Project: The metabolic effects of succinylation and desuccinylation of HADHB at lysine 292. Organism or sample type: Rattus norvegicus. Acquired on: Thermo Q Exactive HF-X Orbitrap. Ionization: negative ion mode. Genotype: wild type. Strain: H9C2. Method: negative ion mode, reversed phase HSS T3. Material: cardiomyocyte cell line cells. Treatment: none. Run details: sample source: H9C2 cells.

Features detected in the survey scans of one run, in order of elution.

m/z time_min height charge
244.9846 2.32 7.4e5 -
170.9011 2.32 6.1e5 -
214.8833 2.33 9.8e5 -
229.1547 2.33 9.5e5 -
426.1018 2.33 8.7e5 -
166.0504 2.33 7.6e5 -
201.0763 2.33 7.4e5 -
108.9009 2.33 7.3e5 -
191.0551 2.33 5.5e5 -
145.0495 2.35 4.0e6 -
86.0237 2.35 1.0e6 -
97.0396 2.35 8.0e5 -
100.0030 2.35 5.7e5 -
234.0079 2.36 4.6e6 -
181.0054 2.36 4.6e6 -
296.0086 2.36 4.3e6 -
271.9395 2.36 3.3e6 2
236.0056 2.36 3.3e6 -
424.1031 2.36 2.7e6 -
408.0895 2.36 2.7e6 -
419.0528 2.36 2.7e6 -
162.0547 2.36 2.6e6 -
482.9601 2.36 2.5e6 -
421.0529 2.36 1.9e6 -
402.1222 2.36 1.7e6 -
183.0027 2.36 1.5e6 -
397.0717 2.36 1.4e6 -
535.8716 2.36 8.8e5 -
187.0606 2.36 8.6e5 -
261.9610 2.36 8.0e5 -
259.9853 2.36 7.2e5 -
144.0447 2.36 7.1e5 -
174.0585 2.37 6.4e6 1
317.9922 2.37 4.7e6 -
319.9887 2.37 1.6e6 -
298.0057 2.37 1.1e6 -
375.9498 2.37 8.9e5 -
362.0395 2.37 7.5e5 -
350.0762 2.38 2.6e6 -
392.1199 2.38 1.5e6 -
133.0129 2.38 7.2e5 -
177.0398 2.38 6.4e5 -
99.0440 2.40 2.0e6 -
535.5854 2.40 1.5e6 -
503.6915 2.40 1.2e6 -
203.0699 2.40 1.1e6 -
113.0234 2.41 3.4e6 -
129.0724 2.41 3.2e6 -
143.0341 2.41 2.2e6 -
227.0311 2.41 2.1e6 -
118.0579 2.41 1.3e6 -
289.0090 2.41 1.3e6 -
239.0083 2.41 1.1e6 -
504.9447 2.41 1.0e6 -
163.0392 2.41 9.9e5 -
301.0095 2.41 9.4e5 -
78.9607 2.41 9.0e5 -
214.0322 2.41 8.0e5 -
129.4400 2.42 1.9e6 -
132.0621 2.42 1.1e6 -
116.0167 2.42 1.0e6 -
269.2113 2.42 1.0e6 -
151.0254 2.42 7.5e5 -
360.1582 2.42 7.2e5 -
170.0445 2.42 6.0e5 -
129.0691 2.43 3.5e6 -
240.9769 2.43 2.9e6 -
129.0366 2.43 2.2e6 -
217.0642 2.43 1.7e6 -
524.9290 2.43 1.5e6 -
195.1134 2.43 1.4e6 -
144.0442 2.43 7.7e5 -
183.1020 2.43 7.7e5 -
449.1841 2.44 6.4e6 2
297.4430 2.46 3.5e6 -
190.0530 2.46 2.3e6 -
899.3741 2.46 2.0e6 -
507.1564 2.46 1.2e6 -
538.1092 2.46 9.9e5 -
128.0166 2.47 1.6e6 -
591.7499 2.47 1.4e6 -
260.5636 2.47 1.0e6 -
197.5664 2.47 9.9e5 -
172.1412 2.47 8.1e5 -
462.1142 2.48 6.4e6 1
383.0515 2.48 1.4e6 -
560.0871 2.48 1.1e6 -
484.0958 2.48 9.8e5 -
88.0030 2.48 9.2e5 -
535.0830 2.49 3.2e6 -
149.0089 2.51 2.1e6 -
168.0187 2.51 2.0e6 -
228.0415 2.51 1.2e6 -
246.0801 2.51 1.2e6 -
204.9931 2.51 1.1e6 -
150.9879 2.51 9.2e5 -
158.0811 2.52 3.3e6 -
202.9959 2.52 3.1e6 -
171.0116 2.52 2.6e6 -
156.0660 2.52 7.9e5 -
108.9007 2.52 6.8e5 -
191.0555 2.52 6.6e5 -
152.8828 2.52 5.7e5 -
113.0596 2.52 4.8e5 -
391.5703 2.54 2.1e6 -
129.0786 2.54 1.1e6 -
209.9890 2.54 9.3e5 -
205.0529 2.54 6.7e5 -
185.0448 2.54 6.0e5 -
127.0387 2.56 3.3e6 -
293.1130 2.56 2.1e6 -
169.9909 2.56 1.7e6 -
328.1515 2.56 1.2e6 -
297.0831 2.56 8.4e5 -
331.0179 2.56 7.5e5 -
382.5502 2.57 5.1e6 -
784.1460 2.57 3.2e6 -
162.8382 2.57 2.9e6 -
252.0878 2.57 1.5e6 -
83.0490 2.57 9.5e5 -
96.9551 2.57 9.1e5 -
119.9459 2.57 8.5e5 -
160.8413 2.58 3.5e6 -
109.0395 2.58 2.0e6 -
293.0616 2.58 1.5e6 -
241.0694 2.58 1.2e6 -
249.0141 2.59 4.5e6 -
281.0997 2.59 4.3e6 -
189.0107 2.59 3.1e6 -
153.0219 2.59 1.4e6 -
126.0008 2.59 1.4e6 -
164.8351 2.59 1.1e6 -
141.0226 2.59 1.1e6 -
111.0439 2.59 1.0e6 -
297.2423 2.59 7.9e5 -
154.9196 2.59 7.7e5 -
157.0128 2.59 5.7e5 -
234.8686 2.59 5.5e5 -
85.0648 2.61 3.0e6 -
390.5616 2.61 2.2e6 2
85.0283 2.61 2.1e6 -
227.0311 2.61 1.8e6 -
123.0078 2.61 7.5e5 -
91.0278 2.61 6.4e5 -
129.0366 2.62 1.6e6 -
306.9729 2.62 1.5e6 -
151.0388 2.62 1.5e6 -
320.1608 2.62 1.1e6 -
535.8716 2.62 7.8e5 -
434.1306 2.63 2.2e6 -
305.0224 2.63 1.8e6 -
567.9163 2.63 7.8e5 -
782.1329 2.64 7.8e5 -
481.9760 2.64 6.3e5 -
471.2362 2.64 5.5e5 -
426.1450 2.66 2.8e6 -
258.9131 2.66 5.3e5 -
124.0394 2.67 1.5e6 -
359.0778 2.67 1.2e6 -
148.0428 2.67 9.8e5 -
273.0549 2.67 9.5e5 -
214.8835 2.67 7.2e5 -
297.9448 2.67 6.9e5 -
261.9612 2.67 6.3e5 -
115.0582 2.68 7.2e5 -
150.8855 2.68 7.0e5 -
97.0285 2.68 6.0e5 -
448.0042 2.68 4.9e5 -
213.1857 2.68 4.5e5 -
223.0181 2.70 3.2e6 -
394.0575 2.70 3.1e6 -
454.5718 2.70 2.4e6 -
386.1130 2.70 2.0e6 -
297.2423 2.70 8.4e5 -
336.8860 2.70 7.4e5 -
107.0352 2.70 7.2e5 -
144.0445 2.70 7.2e5 -
387.0263 2.70 6.4e5 -
414.5455 2.70 5.6e5 -
286.1092 2.70 4.7e5 -
188.0922 2.71 2.7e6 -
577.2783 2.71 1.0e6 -
188.9856 2.71 7.7e5 -
125.0345 2.71 6.4e5 -
89.0427 2.71 6.1e5 -
332.8455 2.71 4.7e5 -
112.9982 2.72 6.0e5 -
170.9011 2.72 4.5e5 -
183.0654 2.73 6.9e5 -
143.0203 2.73 5.5e5 -
272.4413 2.73 4.5e5 -
138.0553 2.75 2.3e6 -
114.0186 2.75 9.5e5 -
102.0186 2.75 6.6e5 -
771.3165 2.76 2.7e6 1
219.1072 2.76 1.3e6 -
385.1541 2.76 1.0e6 2
455.0719 2.76 9.1e5 -
280.9795 2.76 6.7e5 -
576.9137 2.76 6.3e5 -
